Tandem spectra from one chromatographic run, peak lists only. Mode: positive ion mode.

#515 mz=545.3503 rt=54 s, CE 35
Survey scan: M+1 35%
59.0609 : 100

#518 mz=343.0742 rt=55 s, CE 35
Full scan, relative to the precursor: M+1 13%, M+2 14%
50.0312 : 9;
53.9760 : 10;
62.8937 : 10;
85.1199 : 11;
182.0248 : 10;
230.9052 : 11;
240.2333 : 11;
293.2183 : 10;
343.0749 : 100

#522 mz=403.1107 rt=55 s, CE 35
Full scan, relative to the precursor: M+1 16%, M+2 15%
58.9726 : 5;
92.8640 : 4;
150.9325 : 4;
207.8312 : 4;
233.9654 : 4;
316.9018 : 5;
328.7387 : 4;
403.1127 : 100

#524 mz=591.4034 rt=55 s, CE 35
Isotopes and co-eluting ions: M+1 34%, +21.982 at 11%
59.0608 : 100

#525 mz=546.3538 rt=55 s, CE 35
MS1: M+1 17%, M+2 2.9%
59.0608 : 100;
60.0641 : 5

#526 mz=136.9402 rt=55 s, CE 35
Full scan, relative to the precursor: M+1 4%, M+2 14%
54.9763 : 83;
62.3133 : 88;
78.6168 : 87;
84.2403 : 97;
94.7178 : 84;
99.9406 : 85;
114.2721 : 100

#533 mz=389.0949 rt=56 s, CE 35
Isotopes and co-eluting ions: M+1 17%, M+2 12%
67.8931 : 8;
153.1814 : 9;
165.1132 : 9;
199.2006 : 8;
254.3004 : 10;
366.6991 : 10;
385.2574 : 9;
389.0969 : 100

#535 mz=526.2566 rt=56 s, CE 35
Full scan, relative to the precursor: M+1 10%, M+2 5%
137.8959 : 4;
234.8942 : 4;
401.2698 : 8;
441.9251 : 4;
446.2978 : 28;
526.2582 : 100

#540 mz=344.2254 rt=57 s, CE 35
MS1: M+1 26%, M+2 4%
65.0684 : 87;
108.9782 : 85;
134.0446 : 91;
147.1562 : 88;
174.1260 : 94;
183.9485 : 90;
335.3969 : 100

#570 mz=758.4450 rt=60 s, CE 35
59.0608 : 58;
210.9776 : 100;
211.9811 : 7;
548.4781 : 5;
758.4476 : 54

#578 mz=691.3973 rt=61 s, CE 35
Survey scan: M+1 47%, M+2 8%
519.4430 : 1;
691.4000 : 100

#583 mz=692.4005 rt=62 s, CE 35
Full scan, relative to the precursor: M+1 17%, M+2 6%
119.0861 : 21;
133.0655 : 3;
219.1754 : 2;
259.1701 : 1;
295.1188 : 2;
520.4462 : 1;
545.2562 : 2;
563.2665 : 1;
675.3926 : 3;
692.4034 : 100

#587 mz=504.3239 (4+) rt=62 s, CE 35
81.0704 : 11;
102.0919 : 18;
123.1174 : 19;
133.1018 : 100;
134.1051 : 63;
135.1086 : 12;
149.0966 : 22;
150.1001 : 13;
171.1022 : 15;
189.1127 : 15;
202.1081 : 27;
375.1737 : 46;
431.2365 : 30;
487.2986 : 79

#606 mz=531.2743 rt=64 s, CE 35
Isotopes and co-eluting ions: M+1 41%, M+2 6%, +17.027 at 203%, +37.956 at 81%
119.0861 : 100;
133.0654 : 14;
133.1017 : 4

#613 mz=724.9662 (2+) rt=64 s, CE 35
81.0704 : 8;
84.0812 : 24;
102.0919 : 36;
123.1175 : 17;
159.0654 : 5;
184.1704 : 7;
202.1080 : 18;
216.1237 : 27;
284.1867 : 5;
285.1809 : 9;
485.2878 : 6;
535.4742 : 5;
574.3745 : 5;
724.9686 : 100

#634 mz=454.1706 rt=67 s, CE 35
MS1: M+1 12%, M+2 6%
89.0602 : 1;
454.1729 : 100

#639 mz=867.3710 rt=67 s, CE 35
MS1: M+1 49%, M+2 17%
453.1697 : 100

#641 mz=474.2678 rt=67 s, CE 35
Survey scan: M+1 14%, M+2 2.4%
59.0609 : 100;
60.0641 : 7

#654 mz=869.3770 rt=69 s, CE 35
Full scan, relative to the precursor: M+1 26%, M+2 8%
453.1695 : 56;
454.1729 : 80;
455.1701 : 100

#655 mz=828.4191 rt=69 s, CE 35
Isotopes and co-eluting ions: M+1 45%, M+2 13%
414.2173 : 100

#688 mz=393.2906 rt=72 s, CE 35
57.0703 : 5;
209.1292 : 4;
302.1876 : 8;
376.2611 : 100

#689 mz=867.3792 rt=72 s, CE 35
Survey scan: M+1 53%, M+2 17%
453.1693 : 100

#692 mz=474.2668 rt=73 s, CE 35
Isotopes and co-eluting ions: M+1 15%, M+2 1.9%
59.0609 : 100;
60.0641 : 7

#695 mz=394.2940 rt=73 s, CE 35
57.0703 : 6;
303.1905 : 5;
376.2610 : 16;
377.2643 : 100

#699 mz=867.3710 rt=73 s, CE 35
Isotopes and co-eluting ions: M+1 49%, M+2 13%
453.1691 : 100

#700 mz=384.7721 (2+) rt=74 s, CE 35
62.0604 : 6;
81.0703 : 11;
84.0812 : 11;
102.0919 : 100;
103.0952 : 5;
123.1174 : 16;
128.1075 : 5;
145.0499 : 4;
184.1703 : 5;
202.1081 : 16;
284.1867 : 7;
384.7736 : 94;
585.3765 : 16;
586.3795 : 5

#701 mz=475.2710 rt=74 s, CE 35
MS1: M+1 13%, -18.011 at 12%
59.0608 : 100;
60.0578 : 5;
60.0641 : 12

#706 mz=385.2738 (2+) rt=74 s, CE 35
62.0604 : 5;
81.0704 : 10;
84.0812 : 11;
102.0919 : 100;
103.0952 : 5;
123.1174 : 18;
128.1076 : 5;
202.1081 : 16;
284.1869 : 6;
385.2750 : 48;
585.3773 : 15;
586.3798 : 5

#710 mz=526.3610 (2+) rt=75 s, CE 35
84.0811 : 10;
98.8251 : 4;
102.0919 : 53;
112.8958 : 5;
123.1175 : 9;
202.1078 : 8;
284.1860 : 5;
334.7287 : 7;
375.7694 : 5;
453.1686 : 9;
526.3642 : 100;
585.3768 : 4;
968.0490 : 4;
983.8921 : 4

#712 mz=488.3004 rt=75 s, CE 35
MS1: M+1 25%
59.0607 : 4;
74.0968 : 100;
102.0919 : 4;
112.8961 : 8

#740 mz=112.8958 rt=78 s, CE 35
50.6118 : 90;
51.8937 : 80;
60.7764 : 93;
66.0403 : 100;
82.4383 : 81;
93.2039 : 96

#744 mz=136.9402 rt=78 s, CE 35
53.0055 : 73;
54.0370 : 65;
54.9223 : 69;
80.0680 : 56;
81.0701 : 100;
116.1426 : 61

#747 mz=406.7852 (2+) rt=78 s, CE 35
60.3412 : 12;
70.4350 : 13;
83.6890 : 12;
89.3666 : 12;
99.7963 : 12;
102.0918 : 85;
106.4451 : 13;
117.6315 : 13;
205.9860 : 12;
246.1336 : 13;
290.2704 : 25;
406.7870 : 100;
546.7607 : 15;
617.2115 : 14

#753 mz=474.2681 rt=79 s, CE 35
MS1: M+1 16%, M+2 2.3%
59.0608 : 100;
60.0641 : 7

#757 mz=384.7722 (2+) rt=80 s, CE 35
55.3213 : 15;
57.2962 : 16;
78.3852 : 17;
85.0379 : 16;
102.0918 : 100;
123.1176 : 22;
280.8352 : 16;
382.2905 : 17;
384.7739 : 72;
409.6450 : 16;
415.3878 : 20;
424.5070 : 17;
470.0075 : 16;
690.5254 : 19

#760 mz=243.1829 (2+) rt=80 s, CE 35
62.0604 : 13;
81.0703 : 18;
84.0812 : 10;
102.0920 : 100;
103.0952 : 5;
123.1174 : 30;
128.1076 : 4;
243.1839 : 37;
302.1974 : 33;
303.2007 : 5;
424.3076 : 6

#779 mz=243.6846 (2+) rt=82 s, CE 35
58.0655 : 5;
62.0604 : 13;
81.0703 : 18;
84.0813 : 11;
102.0919 : 100;
103.0951 : 6;
123.1174 : 27;
128.1076 : 4;
243.6856 : 12;
302.1974 : 33;
303.2009 : 6;
424.3073 : 6

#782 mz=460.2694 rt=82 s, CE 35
52.9374 : 34;
58.0654 : 48;
119.0858 : 100;
149.9737 : 42;
149.9837 : 33;
256.2647 : 43;
306.9183 : 41;
398.2755 : 40;
424.0347 : 39;
440.8206 : 35

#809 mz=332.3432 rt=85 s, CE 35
58.0657 : 32;
91.0548 : 100;
240.2698 : 35

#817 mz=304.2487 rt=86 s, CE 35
58.0656 : 28;
91.0548 : 100;
212.2383 : 31

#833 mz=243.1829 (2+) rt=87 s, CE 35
62.0603 : 10;
81.0702 : 20;
84.0809 : 13;
102.0918 : 100;
114.8575 : 10;
123.1171 : 25;
125.0747 : 9;
181.4656 : 10;
243.1836 : 27;
277.1763 : 9;
296.1409 : 11;
302.1972 : 23;
334.5634 : 10;
341.7827 : 10

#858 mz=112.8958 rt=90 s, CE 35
51.8461 : 44;
57.1903 : 45;
58.5607 : 46;
66.8537 : 42;
67.0147 : 46;
67.3560 : 42;
73.3861 : 46;
85.7426 : 47;
103.3878 : 48;
112.8962 : 100

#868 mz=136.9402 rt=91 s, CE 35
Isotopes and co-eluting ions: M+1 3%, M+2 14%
56.9336 : 75;
69.0999 : 71;
81.0702 : 100;
95.0858 : 81

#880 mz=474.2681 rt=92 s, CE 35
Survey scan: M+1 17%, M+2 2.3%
59.0607 : 100;
60.0640 : 6;
112.8960 : 5

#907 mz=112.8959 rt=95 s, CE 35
70.9564 : 33;
93.0726 : 29;
112.8960 : 100

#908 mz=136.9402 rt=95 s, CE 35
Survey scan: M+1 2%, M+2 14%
81.0702 : 100;
103.8227 : 55;
130.5425 : 49

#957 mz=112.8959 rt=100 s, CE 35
50.0496 : 32;
51.8439 : 27;
54.8190 : 35;
59.2601 : 35;
63.5463 : 32;
67.5872 : 35;
80.6552 : 31;
112.8962 : 100

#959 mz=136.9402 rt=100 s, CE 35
70.9487 : 100;
83.0594 : 93

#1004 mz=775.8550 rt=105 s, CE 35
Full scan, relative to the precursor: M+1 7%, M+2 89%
186.8290 : 100;
188.8263 : 78;
190.8236 : 11;
239.8325 : 54;
241.8297 : 77;
243.8270 : 24;
292.8356 : 14;
294.8333 : 15;
347.8362 : 65;
349.8335 : 35;
398.8422 : 11;
400.8399 : 54;
402.8368 : 40;
404.8329 : 12

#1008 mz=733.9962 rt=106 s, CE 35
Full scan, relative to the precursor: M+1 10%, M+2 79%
91.9669 : 56;
93.9640 : 14;
108.9934 : 100;
110.9905 : 32;
126.0201 : 13;
197.9736 : 32;
199.9707 : 42;
252.9737 : 18;
303.9801 : 23;
305.9776 : 68;
307.9747 : 44;
356.9837 : 14;
358.9811 : 50;
360.9778 : 45

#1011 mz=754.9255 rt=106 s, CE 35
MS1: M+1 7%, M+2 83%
112.8962 : 79;
114.8935 : 22;
129.9228 : 100;
131.9203 : 39;
218.9030 : 48;
220.9000 : 57;
222.8973 : 22;
271.9066 : 13;
273.9037 : 24;
324.9099 : 30;
326.9069 : 90;
328.9040 : 51;
379.9109 : 75;
381.9075 : 66

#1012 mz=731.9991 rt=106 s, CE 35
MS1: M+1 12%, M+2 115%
91.9669 : 68;
93.9641 : 12;
108.9935 : 100;
110.9906 : 18;
197.9736 : 40;
199.9708 : 31;
250.9771 : 13;
252.9735 : 12;
303.9805 : 41;
305.9776 : 72;
307.9745 : 16;
356.9840 : 26;
358.9810 : 56;
360.9783 : 22

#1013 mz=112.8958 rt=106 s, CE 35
52.9913 : 67;
53.0061 : 47;
74.8814 : 55;
101.0229 : 53;
107.9407 : 65;
112.8960 : 100

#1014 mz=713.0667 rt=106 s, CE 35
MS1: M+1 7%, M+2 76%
71.0375 : 13;
88.0641 : 45;
90.0611 : 12;
177.0441 : 55;
179.0413 : 61;
181.0384 : 13;
196.0679 : 6;
232.0449 : 10;
283.0510 : 36;
285.0481 : 100;
287.0452 : 53;
336.0552 : 7;
338.0517 : 36;
340.0486 : 26

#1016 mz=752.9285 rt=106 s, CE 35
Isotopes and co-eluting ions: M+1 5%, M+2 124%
112.8963 : 76;
114.8933 : 16;
129.9228 : 100;
131.9200 : 21;
218.9028 : 68;
220.9003 : 38;
271.9057 : 21;
273.9037 : 23;
324.9102 : 46;
326.9077 : 84;
328.9041 : 22;
377.9132 : 38;
379.9107 : 73;
381.9074 : 34

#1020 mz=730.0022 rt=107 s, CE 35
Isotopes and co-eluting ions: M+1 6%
91.9669 : 55;
93.9641 : 4;
108.9935 : 100;
110.9906 : 7;
126.0199 : 10;
197.9734 : 45;
199.9708 : 19;
250.9771 : 14;
252.9741 : 10;
303.9805 : 76;
305.9777 : 47;
356.9842 : 51;
358.9807 : 47;
615.6287 : 4

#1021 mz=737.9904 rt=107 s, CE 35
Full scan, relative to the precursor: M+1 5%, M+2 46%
91.9669 : 77;
93.9640 : 36;
108.9935 : 99;
110.9906 : 69;
197.9738 : 28;
199.9708 : 52;
201.9677 : 37;
252.9738 : 21;
305.9779 : 58;
307.9749 : 100;
309.9715 : 50;
358.9809 : 28;
360.9780 : 65;
362.9755 : 67

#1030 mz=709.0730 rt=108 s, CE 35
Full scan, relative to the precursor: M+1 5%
71.0375 : 10;
88.0641 : 39;
90.0612 : 4;
177.0443 : 84;
179.0413 : 23;
194.0705 : 6;
230.0480 : 12;
232.0443 : 7;
283.0512 : 100;
285.0482 : 61;
336.0547 : 36;
338.0517 : 25

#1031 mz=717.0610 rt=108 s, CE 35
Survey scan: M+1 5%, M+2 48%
71.0375 : 12;
88.0641 : 36;
90.0611 : 21;
177.0442 : 32;
179.0412 : 76;
181.0383 : 42;
283.0511 : 14;
285.0481 : 66;
287.0451 : 100;
289.0423 : 52;
291.0396 : 12;
338.0516 : 16;
340.0488 : 38;
342.0457 : 31

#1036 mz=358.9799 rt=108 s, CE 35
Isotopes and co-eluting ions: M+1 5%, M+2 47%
59.9906 : 8;
70.0812 : 7;
88.0221 : 55;
88.0760 : 9;
91.9668 : 8;
116.0534 : 100;
121.8422 : 6;
162.9597 : 6;
176.8799 : 7;
229.9743 : 16;
264.7024 : 7;
269.3319 : 7;
276.0459 : 7;
358.9812 : 60

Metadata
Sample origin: Vibrio cholerae
Mass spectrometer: Thermo Fusion Orbitrap
Method: hilic pos
Material: bacterial cells
Strain: N16961 background
Sample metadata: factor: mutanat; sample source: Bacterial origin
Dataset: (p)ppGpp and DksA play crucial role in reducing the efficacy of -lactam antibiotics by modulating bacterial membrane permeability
